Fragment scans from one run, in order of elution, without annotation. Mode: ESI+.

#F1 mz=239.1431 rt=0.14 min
197.084 = 100.00
163.068 = 88.19
105.028 = 49.72
155.038 = 37.17
127.045 = 36.11
84.078 = 34.21
170.074 = 31.22
154.081 = 23.15
152.063 = 22.24
197.125 = 19.22
180.967 = 18.41
110.020 = 17.29
221.144 = 15.26
128.028 = 15.13
169.088 = 13.75
211.132 = 13.55
137.067 = 13.47
127.080 = 12.27
197.143 = 11.79
85.036 = 11.75
222.121 = 9.27
179.074 = 9.15
177.102 = 9.11
180.888 = 8.78
152.907 = 8.46
181.073 = 8.37
197.057 = 8.29
155.087 = 7.36
88.107 = 7.30
163.107 = 7.15
155.063 = 6.97
85.081 = 6.88
84.043 = 6.84
112.917 = 6.61
137.028 = 6.55
224.120 = 6.52

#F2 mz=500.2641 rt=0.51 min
387.176 = 100.00
483.363 = 77.95
447.347 = 66.93
465.358 = 56.74
429.332 = 39.22
105.072 = 27.30
119.088 = 18.19
271.240 = 17.73
244.123 = 16.82
415.205 = 16.16
175.126 = 11.99
281.140 = 11.39
440.114 = 9.50
439.212 = 9.49
411.321 = 9.19
401.294 = 9.08
429.347 = 9.05
233.169 = 8.65
114.090 = 8.47
219.187 = 8.39
277.223 = 7.55
383.327 = 6.66
121.061 = 6.23
135.083 = 5.93
281.106 = 5.70
440.259 = 4.76
440.094 = 4.75
411.291 = 4.60
86.096 = 4.20
121.073 = 3.74
267.109 = 3.70
256.115 = 3.63
59.052 = 3.48
86.107 = 3.15
175.157 = 3.00
133.082 = 2.61

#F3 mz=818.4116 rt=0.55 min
415.212 = 100.00
432.239 = 45.09
387.181 = 27.61
818.411 = 23.00
404.207 = 14.22
119.086 = 11.40
281.139 = 6.19
135.080 = 3.35
267.124 = 1.92
397.199 = 1.69
105.071 = 1.59
295.117 = 1.57

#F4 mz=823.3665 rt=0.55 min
437.194 = 100.00
823.369 = 22.86
409.163 = 22.45

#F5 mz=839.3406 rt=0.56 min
453.168 = 100.00
425.135 = 31.01
839.344 = 19.98
437.192 = 14.18

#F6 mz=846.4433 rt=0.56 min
415.211 = 100.00
432.238 = 53.17
846.440 = 17.38
281.139 = 16.33
119.086 = 15.58
135.080 = 7.39
397.202 = 5.98
295.118 = 5.90
413.895 = 1.90
147.065 = 1.39
430.861 = 1.18
133.065 = 1.14
277.107 = 1.10

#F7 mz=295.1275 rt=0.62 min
133.066 = 100.00
277.220 = 18.48
277.112 = 10.52
105.071 = 10.50
151.075 = 6.71
149.022 = 6.50
229.094 = 4.10
259.211 = 3.92
107.087 = 3.45
97.028 = 3.38
161.094 = 3.32
79.055 = 3.13
277.149 = 3.00
127.036 = 2.70
81.069 = 2.44
249.224 = 2.42
137.066 = 2.22
137.094 = 2.22
161.135 = 2.06
147.114 = 1.97
109.100 = 1.70
235.124 = 1.66
145.051 = 1.63
143.084 = 1.62
211.120 = 1.57
231.216 = 1.37
278.168 = 1.35
253.104 = 1.29
236.144 = 1.25
127.050 = 1.22
222.122 = 1.21
212.133 = 1.18
171.118 = 1.18
169.098 = 1.06
152.054 = 1.00

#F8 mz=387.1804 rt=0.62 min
105.071 = 100.00
331.131 = 93.03
175.015 = 36.96
121.066 = 17.31
275.069 = 9.79
267.123 = 5.68
369.209 = 4.63
147.066 = 4.41
231.079 = 4.38
102.128 = 4.28
133.066 = 4.16
227.047 = 3.94
77.041 = 3.93
79.057 = 3.65
119.051 = 3.62
369.169 = 3.44
93.072 = 3.41
281.101 = 3.34
219.138 = 3.15
201.130 = 2.94
119.086 = 2.91
103.055 = 2.86
327.079 = 2.80
83.050 = 2.65
173.131 = 2.45
69.037 = 1.99
111.044 = 1.70
91.056 = 1.67
129.055 = 1.58
127.037 = 1.52
57.072 = 1.33
263.088 = 1.31
370.119 = 1.24
71.053 = 1.12

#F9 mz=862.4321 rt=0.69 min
415.211 = 100.00
432.240 = 41.70
862.435 = 41.04
431.209 = 37.11
297.132 = 21.28
448.233 = 20.68
430.232 = 16.30
119.085 = 12.29
447.257 = 7.83
429.223 = 7.67
416.214 = 7.62
281.137 = 6.82
279.124 = 5.81
133.064 = 5.73
448.263 = 4.53
433.247 = 4.49
135.078 = 3.38
446.256 = 3.27
417.218 = 2.77
431.248 = 2.74
448.301 = 2.43
434.241 = 2.39
448.337 = 2.28
446.241 = 1.84
397.202 = 1.56
438.188 = 1.31
437.190 = 1.31
413.196 = 1.31
133.099 = 1.24

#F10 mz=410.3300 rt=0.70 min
357.278 = 100.00
410.327 = 38.79
375.292 = 24.49
195.123 = 14.37
393.320 = 9.34
339.267 = 5.47
393.297 = 5.05
181.120 = 3.98
321.261 = 3.53
275.204 = 3.12
247.165 = 3.02
215.175 = 2.85
261.185 = 2.57
133.085 = 2.17
161.134 = 2.11
175.154 = 2.08
133.103 = 2.07
135.117 = 2.05
347.290 = 2.01
243.185 = 1.96
107.086 = 1.95
149.131 = 1.64
81.073 = 1.61
297.267 = 1.54
237.179 = 1.38
356.159 = 1.35
207.140 = 1.29
163.153 = 1.26
189.129 = 1.23
221.156 = 1.20
119.087 = 1.15
95.091 = 1.14
201.170 = 1.02
88.116 = 1.01

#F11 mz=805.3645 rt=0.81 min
437.194 = 100.00
805.367 = 29.54
391.177 = 11.07

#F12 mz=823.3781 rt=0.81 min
437.194 = 100.00
823.381 = 48.32
409.172 = 28.69
438.198 = 6.61
439.203 = 4.92
408.186 = 4.65
407.184 = 2.95
416.210 = 1.28
415.213 = 1.14

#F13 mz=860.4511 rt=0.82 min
429.227 = 100.00
446.254 = 53.71
415.213 = 17.59
119.085 = 6.93
432.237 = 5.84
133.102 = 4.56
295.152 = 4.09
281.140 = 3.26
726.329 = 1.63
437.195 = 1.61
135.082 = 1.34
726.289 = 1.21
447.205 = 1.07

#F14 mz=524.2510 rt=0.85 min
451.165 = 100.00
395.103 = 19.14
331.130 = 11.62
387.192 = 8.81
433.158 = 6.24
377.091 = 5.92
507.372 = 3.79
175.019 = 3.13
450.152 = 2.84
507.233 = 2.71
321.024 = 1.89
223.169 = 1.84
394.091 = 1.79
283.110 = 1.59
507.213 = 1.56
249.185 = 1.33
393.081 = 1.25
275.071 = 1.22
231.075 = 1.21
489.359 = 1.16

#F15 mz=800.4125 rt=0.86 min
415.211 = 100.00
369.180 = 48.17
432.238 = 29.10
800.421 = 26.56
386.209 = 23.33
119.086 = 13.10
313.120 = 11.11
281.138 = 6.77
399.196 = 4.22
397.203 = 3.42
414.228 = 3.34
416.222 = 3.32
219.101 = 3.22
251.130 = 3.09
135.079 = 2.22
201.126 = 2.13
133.063 = 1.78
173.095 = 1.75
398.205 = 1.72
460.286 = 1.44
351.206 = 1.35
402.228 = 1.35
173.125 = 1.20
386.261 = 1.13
385.205 = 1.13
437.202 = 1.10
159.116 = 1.09

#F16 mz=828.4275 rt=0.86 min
397.202 = 100.00
414.229 = 96.97
828.439 = 29.08
415.212 = 29.03
263.128 = 17.02
432.241 = 14.84
119.086 = 14.61
460.272 = 11.00
437.194 = 4.09
438.194 = 3.65
247.135 = 2.68
207.101 = 2.52
135.080 = 1.76
281.138 = 1.63
217.124 = 1.45
133.067 = 1.43
444.244 = 1.40
159.116 = 1.30
413.275 = 1.06

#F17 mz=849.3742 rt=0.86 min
437.194 = 100.00
435.178 = 81.54
849.386 = 49.39
417.217 = 14.49
416.213 = 11.98
415.213 = 6.09
418.223 = 5.65
434.244 = 3.76
433.245 = 3.29
453.170 = 2.90
432.236 = 2.54
435.244 = 2.50
119.086 = 1.96
435.300 = 1.60
435.319 = 1.44
120.092 = 1.41
435.797 = 1.24
507.379 = 1.18
480.249 = 1.15
465.343 = 1.13
421.221 = 1.01
481.250 = 1.01

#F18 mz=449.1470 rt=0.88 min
449.150 = 100.00
393.088 = 81.01
337.027 = 37.48
260.993 = 10.85
413.341 = 4.78
431.355 = 4.39
133.064 = 1.90
431.370 = 1.88
239.052 = 1.82
151.016 = 1.40
261.017 = 1.33
83.049 = 1.27
175.011 = 1.24
163.025 = 0.90

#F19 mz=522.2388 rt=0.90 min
449.150 = 100.00
393.087 = 40.41
522.244 = 16.37
337.022 = 12.65
505.213 = 6.50
260.992 = 5.43
437.198 = 3.31
466.176 = 1.80
385.165 = 1.20
147.116 = 1.01

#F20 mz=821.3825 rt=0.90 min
437.194 = 100.00
407.183 = 99.32
821.390 = 37.18
479.240 = 1.23
453.164 = 1.02

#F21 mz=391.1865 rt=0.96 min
391.184 = 100.00
149.023 = 42.33
345.222 = 12.47
173.094 = 7.90
373.221 = 5.26
327.217 = 4.39
167.031 = 4.37
241.124 = 4.08
279.159 = 3.77
289.154 = 2.42
257.133 = 2.41
271.145 = 2.20
233.099 = 2.04
317.224 = 1.79
159.120 = 1.69
145.099 = 1.50
158.072 = 1.47
261.164 = 1.35
145.109 = 1.31
335.104 = 1.22
373.206 = 0.97
207.099 = 0.96
201.125 = 0.95
288.157 = 0.85
157.109 = 0.84
147.113 = 0.81
57.073 = 0.76
113.132 = 0.71
199.101 = 0.71
169.100 = 0.65
59.066 = 0.64
88.120 = 0.63
327.204 = 0.60
233.112 = 0.51

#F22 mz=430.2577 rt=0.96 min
430.258 = 100.00
133.065 = 87.84
251.128 = 75.59
88.113 = 32.03
385.202 = 14.83
413.199 = 12.49
279.125 = 6.79
395.178 = 4.60
119.085 = 3.06
263.123 = 2.75
233.125 = 2.29
105.071 = 1.73
235.141 = 1.60
133.097 = 1.50
88.078 = 1.20
134.106 = 1.13
118.092 = 0.99
325.928 = 0.94
83.048 = 0.89

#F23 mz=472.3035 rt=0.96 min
472.304 = 100.00
88.113 = 49.39
427.207 = 19.91
303.159 = 13.15
455.367 = 12.77
119.084 = 11.67
88.074 = 8.56
401.329 = 7.68
133.065 = 7.28
437.365 = 6.79
153.094 = 6.50
74.098 = 5.72
321.164 = 5.49
419.357 = 5.23
295.231 = 4.39
321.231 = 3.66
171.098 = 3.34
455.329 = 3.27
431.240 = 3.18
414.200 = 2.08
171.110 = 2.01
95.053 = 1.99
137.101 = 1.79
295.217 = 1.75
293.135 = 1.75
419.332 = 1.57
102.127 = 1.55
455.388 = 1.09
113.059 = 1.09
412.104 = 1.04
129.056 = 0.87
177.112 = 0.68

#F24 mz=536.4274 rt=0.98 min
501.395 = 100.00
536.424 = 42.65
519.402 = 23.86
519.230 = 18.92
483.381 = 18.23
277.216 = 18.10
223.169 = 16.83
449.146 = 14.82
465.369 = 14.34
399.182 = 10.31
251.199 = 8.92
205.157 = 7.89
405.305 = 6.84
393.087 = 6.68
518.399 = 5.62
391.282 = 4.55
133.064 = 4.50
163.149 = 3.88
393.307 = 3.76
279.126 = 3.72
407.316 = 3.52
281.050 = 3.38
149.097 = 3.31
373.274 = 3.28
371.293 = 3.19
500.373 = 3.10
355.264 = 2.84
369.291 = 2.54
389.272 = 2.52
279.239 = 2.51
187.152 = 2.43
259.171 = 2.33
295.224 = 2.33
353.252 = 2.26
279.225 = 2.24
95.086 = 2.21

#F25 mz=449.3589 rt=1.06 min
431.354 = 100.00
449.364 = 76.19
391.177 = 70.02
413.333 = 68.10
133.066 = 24.75
389.335 = 24.09
403.366 = 22.07
393.091 = 21.79
315.093 = 21.68
59.063 = 18.77
271.203 = 16.09
163.017 = 15.60
403.351 = 14.71
137.073 = 14.29
337.027 = 13.45
391.165 = 9.66
389.193 = 9.64
171.143 = 9.59
362.110 = 9.30
159.119 = 9.24
88.112 = 6.88
123.077 = 5.42
337.013 = 4.48
289.162 = 4.15
260.996 = 3.95

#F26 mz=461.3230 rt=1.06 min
416.215 = 100.00
119.085 = 45.91
120.089 = 19.98
135.079 = 14.20
415.208 = 10.78
282.143 = 10.31
136.083 = 9.43
426.240 = 6.35
281.136 = 6.13
420.192 = 5.56
133.066 = 3.23
296.123 = 3.17
129.056 = 2.86
398.205 = 2.75
293.207 = 2.50
107.085 = 2.15
301.214 = 1.83
413.205 = 1.81
444.240 = 1.71
69.036 = 1.50
173.092 = 1.39
115.056 = 1.34
131.078 = 1.30
108.092 = 1.27
84.080 = 1.19
148.120 = 1.19
147.063 = 1.18
232.105 = 1.11
88.111 = 1.07

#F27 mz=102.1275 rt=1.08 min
102.129 = 100.00
60.047 = 37.16
60.083 = 23.74
58.069 = 2.78
74.097 = 1.32
72.084 = 0.54
59.899 = 0.53

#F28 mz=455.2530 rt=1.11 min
455.252 = 100.00
59.063 = 56.79
437.368 = 4.90
391.360 = 3.74
119.089 = 2.27
419.355 = 2.21
223.164 = 1.61
391.368 = 1.43
319.261 = 1.29
263.138 = 1.17
88.113 = 1.10
337.195 = 0.99
185.135 = 0.74

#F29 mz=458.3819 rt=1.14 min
441.226 = 100.00
119.086 = 75.34
441.360 = 56.59
405.335 = 53.27
377.341 = 52.15
387.325 = 32.71
423.337 = 25.88
395.347 = 22.89
458.386 = 21.31
245.228 = 13.16
161.130 = 12.41
88.114 = 9.72
133.065 = 8.87
279.128 = 8.32
441.319 = 7.84
133.099 = 7.69
413.188 = 7.59
399.209 = 6.22
263.240 = 5.98
369.311 = 5.98
251.200 = 5.92
145.103 = 5.62
161.099 = 4.35
293.252 = 4.26
177.124 = 4.14
156.135 = 3.89
413.301 = 3.80
399.257 = 3.73
95.082 = 3.64
338.204 = 3.43
173.077 = 3.27
307.149 = 3.27
307.266 = 3.27
147.117 = 3.02
91.056 = 2.97
162.142 = 2.77

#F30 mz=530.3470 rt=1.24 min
530.342 = 100.00
389.267 = 50.15
88.114 = 37.87
281.245 = 36.99
317.268 = 20.84
299.259 = 11.74
263.237 = 9.50
513.417 = 9.03
495.400 = 7.06
203.179 = 5.92
513.389 = 5.20
185.141 = 4.98
477.396 = 4.91
103.041 = 4.82
245.227 = 4.63
226.047 = 3.73
100.114 = 3.45
189.170 = 3.13
470.173 = 3.07
161.134 = 2.96
137.130 = 2.77
269.226 = 2.71
129.062 = 2.42
133.103 = 2.42
119.085 = 2.38
179.141 = 2.21
479.184 = 2.07
135.117 = 2.06
147.118 = 1.80
471.244 = 1.80
157.102 = 1.71
99.081 = 1.65
193.162 = 1.64
59.064 = 1.63
279.236 = 1.58
79.058 = 1.58

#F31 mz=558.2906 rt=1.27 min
558.289 = 100.00
499.221 = 13.71
104.108 = 3.43
319.188 = 2.42
513.413 = 1.52
443.193 = 1.41
502.252 = 1.23
502.270 = 0.92
541.430 = 0.77
245.227 = 0.70
542.339 = 0.69
88.113 = 0.68
523.071 = 0.68
281.255 = 0.56
162.944 = 0.52
523.418 = 0.51
517.234 = 0.51
505.416 = 0.50

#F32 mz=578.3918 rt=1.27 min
520.340 = 100.00
578.392 = 16.19
184.074 = 12.12
502.330 = 4.97
451.164 = 3.10
561.271 = 2.80
104.108 = 2.03
533.255 = 1.01

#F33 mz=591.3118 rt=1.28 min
591.318 = 100.00
532.253 = 22.46
574.404 = 13.72
449.138 = 6.32
574.230 = 5.70
59.063 = 2.93
531.253 = 2.86
470.159 = 2.78
531.351 = 2.53
393.085 = 2.46
531.269 = 2.11
368.064 = 1.93
531.227 = 1.90
533.346 = 1.63
104.106 = 1.49
531.202 = 1.27
531.327 = 1.27
166.091 = 1.18
419.173 = 1.12
337.025 = 1.01
556.435 = 0.86
393.064 = 0.73
393.096 = 0.73
135.086 = 0.64
292.243 = 0.63

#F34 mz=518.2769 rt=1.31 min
459.250 = 100.00
313.273 = 47.40
88.113 = 31.27
146.982 = 30.00
501.389 = 5.71
86.101 = 5.35
335.258 = 4.67
184.073 = 4.53
501.296 = 3.81
483.315 = 3.74
465.303 = 3.67
257.238 = 3.64
119.086 = 2.47
71.094 = 2.15

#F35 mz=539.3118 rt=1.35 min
539.313 = 100.00
521.420 = 51.71
504.410 = 23.41
503.408 = 17.94
502.328 = 12.12
522.426 = 11.23
104.109 = 9.30
455.189 = 8.59
391.359 = 7.14
319.198 = 5.00
509.781 = 4.78
467.384 = 4.75
240.100 = 4.41
361.280 = 3.78
407.315 = 3.64
485.388 = 3.28
279.231 = 3.19
468.402 = 3.05
184.074 = 2.91
486.406 = 2.54
343.260 = 2.42
405.373 = 2.31
408.319 = 2.27
521.362 = 2.09
371.291 = 1.91
223.162 = 1.80
526.326 = 1.68
387.311 = 1.64
319.225 = 1.63
479.250 = 1.60
337.272 = 1.58
479.300 = 1.54
522.371 = 1.49
162.946 = 1.47
372.305 = 1.46
129.057 = 1.45

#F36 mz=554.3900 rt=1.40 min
496.339 = 100.00
184.073 = 44.02
554.392 = 22.40
519.404 = 7.08
537.413 = 5.91
478.331 = 4.25
413.271 = 4.17
501.391 = 3.22
494.759 = 1.13

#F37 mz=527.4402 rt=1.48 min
527.439 = 100.00
59.064 = 27.88
510.315 = 10.33
184.071 = 9.47
510.376 = 6.52
468.274 = 4.17
386.279 = 3.78
510.339 = 3.26
484.270 = 3.18
113.095 = 2.96
297.155 = 2.49
491.382 = 2.13
173.133 = 1.90
382.199 = 1.88
261.108 = 1.56
105.074 = 1.48
104.106 = 1.47
101.109 = 0.97
312.132 = 0.85
113.105 = 0.77

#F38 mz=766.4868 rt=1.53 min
518.320 = 100.00
519.322 = 41.85
766.494 = 28.91
459.245 = 25.73
520.324 = 4.53
460.242 = 4.07
496.333 = 2.96
460.261 = 2.18
104.111 = 1.99
708.389 = 1.46
706.279 = 1.45
146.984 = 1.33
689.299 = 1.08

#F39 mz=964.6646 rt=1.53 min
518.321 = 100.00
964.657 = 19.17
496.339 = 12.76
459.249 = 7.18
519.331 = 1.05

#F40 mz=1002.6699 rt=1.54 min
1002.655 = 100.00
991.669 = 27.12
496.337 = 11.81
518.322 = 10.25
534.295 = 4.66
568.334 = 2.60
754.985 = 2.10
992.683 = 2.04
459.252 = 1.83
478.328 = 1.23
510.347 = 0.99
104.107 = 0.98
519.322 = 0.90
184.076 = 0.84
910.555 = 0.73
536.290 = 0.61
999.637 = 0.55
459.237 = 0.55
599.454 = 0.54

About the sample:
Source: Homo sapiens
Study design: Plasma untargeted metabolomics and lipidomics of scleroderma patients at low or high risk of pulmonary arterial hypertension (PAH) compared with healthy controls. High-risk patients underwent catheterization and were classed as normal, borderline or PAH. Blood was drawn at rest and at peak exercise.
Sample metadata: method: reversed-phase LC-MS, positive mode, QTOF; clinical group: scleroderma, low risk of PAH; material: plasma; treatment: peak exercise
Study: Metabolomics Workbench ST000763 - GNPS - Untargeted metabolomics and lipidomics of scleroderma PAH discovery cohort
